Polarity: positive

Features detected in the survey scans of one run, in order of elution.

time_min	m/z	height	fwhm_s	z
3.59	293.117	7.6e1	3	-
3.59	295.125	4.5e1	3	-
3.59	619.106	2.8e1	4	-
3.60	1214.202	9.8e1	3	1
3.60	582.693	9.1e1	2	-
3.60	1183.272	8.5e1	3	1
3.60	634.058	4.5e1	4	-
3.60	680.057	2.9e1	4	-
3.61	607.599	7.2e1	3	2
3.61	597.145	5.2e1	2	-
3.61	600.110	2.6e1	3	-
3.62	436.176	6.0e1	9	1
3.62	635.072	5.0e1	4	-
3.62	693.076	4.6e1	3	-
3.62	681.070	3.6e1	2	-
3.66	727.200	6.7e1	3	-
3.66	450.115	3.3e1	4	-
3.66	391.099	2.5e1	4	-
3.67	444.214	3.6e1	2	-
3.68	718.313	3.2e1	3	-
3.68	565.146	3.1e1	5	-
3.69	452.168	7.2e1	3	-
3.70	147.043	4.6e1	4	-
3.70	656.192	2.1e1	2	-
3.71	621.210	3.9e1	4	-
3.71	402.166	3.8e1	4	-
3.71	255.123	3.6e1	3	-
3.71	263.142	2.6e1	6	-
3.72	243.046	6.9e1	3	-
3.72	141.963	2.8e1	4	-
3.72	263.138	2.1e1	6	-
3.73	437.200	9.0e1	2	-
3.73	130.968	3.7e1	8	-
3.73	186.956	2.8e1	5	-
3.74	111.020	2.3e1	19	-
3.75	141.957	3.1e1	4	-
3.78	265.156	8.2e1	3	-
3.78	452.166	7.5e1	4	-
3.80	608.100	7.6e1	7	2
3.80	1763.427	4.3e1	3	-
3.81	597.144	8.0e1	3	-
3.81	1796.383	5.3e1	2	1
3.81	1794.337	4.6e1	3	1
3.81	1193.285	4.2e1	3	-
3.81	1774.420	3.6e1	3	-
3.81	177.053	2.8e1	3	-
3.82	680.073	5.7e1	6	-
3.83	338.545	2.6e1	6	-
3.84	727.201	8.2e1	4	-
3.84	473.250	4.3e1	3	-
3.85	406.162	8.0e1	10	1
3.86	604.133	5.8e1	7	-
3.86	609.602	2.2e1	4	-
3.86	409.177	8.0e1	3	-
3.86	634.060	7.0e1	7	-
3.86	635.079	6.8e1	7	-
3.86	1796.359	2.5e1	3	-
3.86	1773.401	2.1e1	4	-
3.87	597.146	5.6e1	3	-
3.87	207.137	3.9e1	3	-
3.88	1725.433	7.5e1	2	-
3.88	1199.224	5.6e1	3	-
3.88	1727.462	4.2e1	3	-
3.90	548.139	7.5e1	4	-
3.90	1182.220	4.3e1	2	-
3.91	723.098	3.8e1	3	-
3.91	273.182	3.7e1	4	-
3.92	463.182	8.4e1	3	-
3.92	486.254	3.0e1	2	-
3.92	1230.228	2.2e1	3	-
3.92	209.153	8.5e1	3	-
3.93	611.744	7.8e1	2	-
3.93	447.091	7.0e1	3	-
3.93	1277.232	5.6e1	2	-
3.93	773.212	2.9e1	6	-
3.93	663.068	2.5e1	5	-
3.93	1272.218	2.2e1	3	1
3.94	545.035	4.4e1	3	-
3.94	649.116	3.5e1	4	-
3.94	1884.393	2.5e1	3	-
3.96	787.209	7.5e1	3	-
3.96	351.156	3.2e1	3	-
3.97	640.273	5.5e1	4	-
3.97	130.967	4.4e1	9	-
3.97	325.140	4.3e1	2	-
4.00	355.066	5.7e1	5	-
4.00	635.281	2.2e1	4	-
4.01	207.137	3.4e1	3	-
4.01	632.292	3.3e1	3	3
4.02	582.153	8.4e1	3	1
4.02	263.136	2.5e1	5	-
4.02	141.959	2.4e1	11	-
4.02	765.359	2.4e1	4	-
4.03	209.154	9.6e1	3	-
4.03	610.259	5.8e1	2	-
4.03	644.292	3.5e1	4	-
4.03	227.163	3.0e1	3	-
4.03	111.019	2.2e1	9	-
4.03	173.131	2.1e1	3	-
4.03	272.115	5.8e1	4	-
4.03	416.236	2.8e1	4	-
4.03	443.133	2.7e1	3	-
4.05	664.072	5.8e1	3	-
4.06	566.367	6.9e1	3	-
4.06	1716.445	4.2e1	2	-
4.07	957.139	9.8e1	3	1
4.07	445.106	4.3e1	4	-
4.07	603.116	3.2e1	3	-
4.07	433.112	2.8e1	4	-
4.07	571.332	2.5e1	4	-
4.07	1167.260	2.3e1	3	1
4.08	569.175	9.3e1	4	-
4.08	925.197	9.8e1	4	-
4.08	956.141	9.4e1	3	-
4.08	1295.191	9.0e1	3	1
4.08	699.122	7.5e1	3	-
4.09	434.016	8.3e1	3	-
4.09	361.056	5.8e1	5	-
4.09	788.219	4.8e1	4	-
4.09	436.014	3.8e1	5	-
4.09	596.175	2.2e1	6	-
4.10	701.083	3.3e1	3	-
4.12	840.079	5.2e1	3	1
4.13	151.039	5.7e1	4	-
4.13	447.087	5.4e1	4	-
4.13	481.099	4.6e1	4	-
4.13	169.047	2.3e1	2	-
4.14	159.103	6.0e1	6	-
4.14	465.105	2.6e1	6	-
4.14	375.128	6.5e1	5	-
4.14	691.980	2.6e1	3	-
4.14	111.021	2.1e1	4	-
4.15	691.646	4.4e1	3	-
4.15	566.355	3.6e1	4	-
4.15	141.053	2.9e1	2	-
4.15	310.034	2.5e1	2	-
4.16	1182.219	8.0e1	3	1
4.16	1152.285	7.1e1	4	-
4.16	610.260	7.1e1	7	-
4.16	1694.454	6.9e1	2	1
4.16	592.107	4.8e1	3	-
4.16	603.109	4.2e1	6	-
4.16	619.069	3.8e1	4	-
4.17	445.112	4.9e1	3	-
4.17	1746.367	2.9e1	2	1
4.17	551.129	2.4e1	5	-
4.18	664.065	4.5e1	5	-
4.19	463.214	2.4e1	3	-
4.19	181.049	9.3e1	3	1
4.19	700.354	2.3e1	4	-
4.20	579.166	3.4e1	2	-
4.20	337.055	2.6e1	5	-
4.22	577.152	5.4e1	3	-
4.22	141.958	2.8e1	8	-
4.23	757.213	5.1e1	6	-
4.24	610.269	6.2e1	5	-
4.25	186.959	2.2e1	4	-
4.25	612.163	4.7e1	4	-
4.25	332.116	3.1e1	4	-
4.26	593.147	4.4e1	6	-
4.27	563.204	3.6e1	4	-
4.28	600.127	3.9e1	5	-
4.28	341.140	2.2e1	4	-
4.29	1189.325	6.7e1	2	-
4.29	633.123	4.8e1	5	1
4.30	1244.238	7.9e1	4	1
4.30	1837.414	5.9e1	2	-
4.30	529.045	4.0e1	4	-
4.30	618.146	8.2e1	4	-
4.30	552.312	6.8e1	3	-
4.30	518.215	3.1e1	4	-
4.30	619.134	2.7e1	5	-
4.32	577.156	6.6e1	3	-
4.32	566.168	5.0e1	3	-
4.33	666.204	4.9e1	3	-
4.34	593.155	6.1e1	6	-
4.35	817.220	4.4e1	4	-
4.36	737.150	5.5e1	3	-
4.36	741.200	5.4e1	3	-
4.37	239.129	5.8e1	3	-
4.37	111.019	2.3e1	11	-
4.38	665.080	3.3e1	4	-
4.39	810.113	8.5e1	3	-
4.39	197.081	8.2e1	2	-
4.39	105.033	6.8e1	2	-
4.39	1566.318	5.4e1	2	-
4.39	536.230	5.0e1	4	-
4.39	542.200	3.4e1	3	-
4.39	147.045	2.7e1	2	-
4.40	755.179	7.7e1	3	-
4.40	518.214	5.2e1	3	-
4.41	1543.400	9.6e1	3	1
4.42	1574.412	9.2e1	3	-
4.42	809.186	8.3e1	4	-
4.42	1271.321	7.5e1	3	-
4.42	802.181	5.1e1	4	-
4.43	679.090	9.3e1	5	-
4.43	801.184	8.7e1	4	1
4.43	1302.250	7.5e1	4	1
4.43	841.125	6.6e1	4	-
4.43	1465.279	5.6e1	2	-
4.43	786.192	5.4e1	4	-
4.43	680.107	4.3e1	4	-
4.43	373.244	3.7e1	3	-
4.43	843.132	2.3e1	3	-
4.44	681.123	6.0e1	4	-
4.44	1464.277	3.5e1	5	-
4.45	785.185	5.7e1	4	-
4.45	559.059	2.5e1	4	-
4.46	804.094	5.2e1	4	1
4.46	155.034	2.3e1	5	-
4.47	804.766	3.5e1	4	-
4.48	581.156	3.5e1	4	-
4.48	612.165	3.1e1	3	-
4.49	496.212	7.4e1	4	1
4.49	593.145	6.5e1	5	-
4.49	130.966	4.4e1	6	-
4.49	736.739	4.1e1	5	3
4.49	339.075	2.7e1	6	-
4.50	737.083	5.8e1	5	-
4.50	127.038	2.4e1	3	-
4.52	374.222	4.7e1	4	-
4.52	359.224	2.6e1	2	-
4.52	777.084	2.3e1	2	-
4.53	332.218	7.1e1	3	-
4.53	682.140	4.4e1	4	-
4.53	686.142	2.9e1	3	-
4.54	566.154	2.4e1	3	-
4.56	279.171	6.4e1	3	-
4.56	455.093	5.2e1	3	-
4.56	415.097	4.5e1	3	-
4.57	147.047	2.9e1	3	-
4.57	772.366	2.4e1	4	-
4.58	423.120	5.2e1	4	-
4.58	758.201	8.7e1	3	1
4.58	111.019	3.1e1	14	-
4.58	580.156	2.1e1	3	-
4.59	632.337	2.4e1	2	-
4.60	128.953	3.4e1	8	-
4.61	316.226	3.2e1	3	-
4.61	515.137	2.5e1	5	-
4.63	370.242	9.4e1	3	1
4.63	163.132	5.4e1	3	-
4.63	612.168	2.4e1	7	-
4.63	607.158	2.6e1	4	-
4.64	639.162	7.4e1	4	-
4.64	233.081	6.3e1	3	-
4.64	559.170	6.2e1	2	-
4.64	193.086	4.9e1	3	-
4.64	554.222	3.4e1	3	-
4.65	578.169	3.2e1	5	-
4.66	520.193	7.9e1	3	-
4.66	358.140	6.5e1	3	-
4.66	137.060	4.3e1	3	-
4.66	359.142	3.5e1	4	-
4.67	610.184	3.6e1	4	-
4.68	707.212	2.7e1	4	-
4.69	789.206	5.4e1	3	-
4.69	141.960	2.7e1	5	-
4.69	545.196	9.2e1	3	-
4.69	540.242	5.5e1	3	-
4.69	128.952	3.6e1	6	-
4.69	344.256	3.3e1	3	-
4.69	287.128	2.9e1	2	-
4.71	130.967	3.7e1	11	-
4.73	898.217	6.9e1	3	-
4.73	548.030	4.1e1	4	1
4.74	831.225	9.3e1	4	1
4.74	544.050	5.8e1	3	-
4.74	447.090	2.6e1	3	-
4.75	331.083	3.0e1	2	-
4.75	927.198	2.9e1	3	-
4.75	866.433	2.2e1	2	-
4.76	699.063	3.4e1	4	-
4.77	625.178	7.1e1	5	-
4.79	596.171	3.7e1	6	-
4.79	787.208	4.1e1	4	-
4.80	401.275	2.3e1	2	-
4.82	207.065	8.3e1	3	-
4.82	758.355	6.3e1	2	3
4.84	855.146	8.5e1	3	-
4.84	854.129	8.1e1	4	-
4.84	147.044	5.0e1	4	-
4.84	857.152	3.7e1	3	-
4.84	624.282	3.5e1	4	-
4.85	802.877	6.6e1	4	-
4.85	1655.356	4.7e1	3	-
4.85	679.097	3.4e1	2	-
4.85	849.204	2.3e1	4	-
4.85	815.201	4.2e1	3	-
4.85	802.472	4.1e1	3	-
4.85	812.678	3.4e1	4	-
4.86	763.188	8.2e1	4	1
4.86	1626.363	4.4e1	3	-
4.86	678.079	3.6e1	5	-
4.86	195.063	3.1e1	3	-
4.86	209.152	2.6e1	4	-
4.87	774.500	9.7e1	4	-
4.87	1511.396	5.7e1	2	-
4.87	1574.452	2.6e1	4	-
4.88	1263.342	6.2e1	3	-
4.88	1563.405	5.2e1	4	-
4.88	1564.368	5.0e1	4	-
4.88	401.149	2.7e1	3	-
4.89	1594.348	7.6e1	4	1
4.89	1596.320	4.5e1	5	-
4.89	798.162	3.9e1	4	1
4.89	648.089	2.8e1	5	-
4.89	914.112	2.3e1	3	-
4.90	785.195	3.9e1	4	1
4.90	413.064	3.1e1	4	-
4.90	946.285	2.5e1	3	-
4.90	261.077	2.2e1	3	-
4.91	625.177	5.8e1	3	-
4.91	626.292	3.5e1	4	-
4.91	578.160	3.0e1	6	-
4.91	569.196	2.1e1	4	-
4.93	463.125	9.0e1	3	-
4.93	302.079	3.3e1	3	-
4.93	607.156	2.5e1	7	-
4.94	706.319	2.2e1	5	-
4.95	712.244	5.3e1	3	-
4.95	597.170	2.3e1	4	-
4.95	587.071	2.1e1	5	-
4.96	789.164	3.3e1	4	1
4.96	177.058	2.6e1	6	-
4.96	567.167	8.6e1	4	-
4.97	355.112	8.0e1	4	-
4.97	182.191	7.4e1	3	-
4.97	331.155	5.4e1	4	-
5.01	594.273	5.9e1	6	-
5.01	624.280	4.2e1	10	-
5.02	515.181	8.5e1	3	-
5.02	594.268	7.5e1	15	-
5.02	209.154	4.9e1	4	-
5.02	207.103	3.7e1	4	-
5.03	738.109	3.6e1	3	-
5.03	566.156	2.8e1	4	-
5.04	661.178	7.3e1	5	-
5.04	638.181	6.2e1	4	-
5.04	493.129	5.9e1	3	-
5.04	733.143	2.3e1	4	-
5.05	701.170	8.5e1	4	-
5.06	331.078	5.1e1	3	-
5.07	341.136	2.6e1	3	-
5.09	599.126	3.1e1	6	-
5.10	599.139	4.7e1	3	-
5.10	401.164	3.2e1	4	-
5.11	838.737	3.7e1	4	-
5.11	478.118	3.7e1	3	-
5.11	479.113	3.4e1	3	-
5.11	463.151	3.3e1	3	-
5.12	307.102	5.5e1	2	-
5.12	442.228	5.1e1	4	-
5.12	130.967	4.7e1	28	-
5.12	145.051	3.5e1	2	-
5.12	127.039	3.2e1	2	-
5.12	627.182	5.3e1	4	-
5.12	552.257	4.5e1	5	-
5.12	833.217	3.4e1	4	-
5.12	358.270	2.8e1	4	-
5.13	551.175	4.6e1	2	-
5.13	351.073	3.8e1	4	-
5.13	553.240	2.9e1	5	-
5.15	113.963	5.0e1	24	-
5.16	113.966	3.7e1	7	-
5.17	804.234	3.3e1	4	-
5.18	799.166	5.3e1	4	-
5.18	607.161	3.8e1	6	-
5.18	610.297	3.4e1	2	-
5.20	503.189	8.4e1	3	1
5.21	271.064	5.1e1	4	-
5.22	357.131	5.5e1	3	-
5.22	449.111	3.8e1	4	-
5.22	565.154	2.4e1	5	-
5.23	191.145	6.5e1	2	-
5.23	416.266	7.9e1	3	-
5.23	801.240	5.5e1	3	-
5.23	263.971	3.8e1	2	-
5.23	371.207	3.0e1	3	-
5.24	105.031	3.9e1	3	-
5.26	862.218	4.7e1	3	-
5.26	891.190	3.8e1	3	-
5.28	163.039	2.4e1	3	-
5.29	1499.345	4.6e1	4	-
5.29	1533.317	2.8e1	3	-
5.29	141.963	2.1e1	4	-
5.29	1530.299	7.0e1	3	1
5.29	588.083	6.2e1	4	-
5.29	1017.251	4.3e1	3	-
5.29	983.239	3.1e1	3	-
5.30	829.186	7.5e1	6	-
5.30	1477.389	5.9e1	3	1
5.30	1499.373	5.5e1	4	-
5.30	1970.006	4.5e1	2	2
5.30	330.072	3.8e1	4	-
5.30	1249.328	2.9e1	2	-
5.30	508.123	2.7e1	5	-
5.30	401.156	2.1e1	3	-
5.31	829.179	7.1e1	6	-
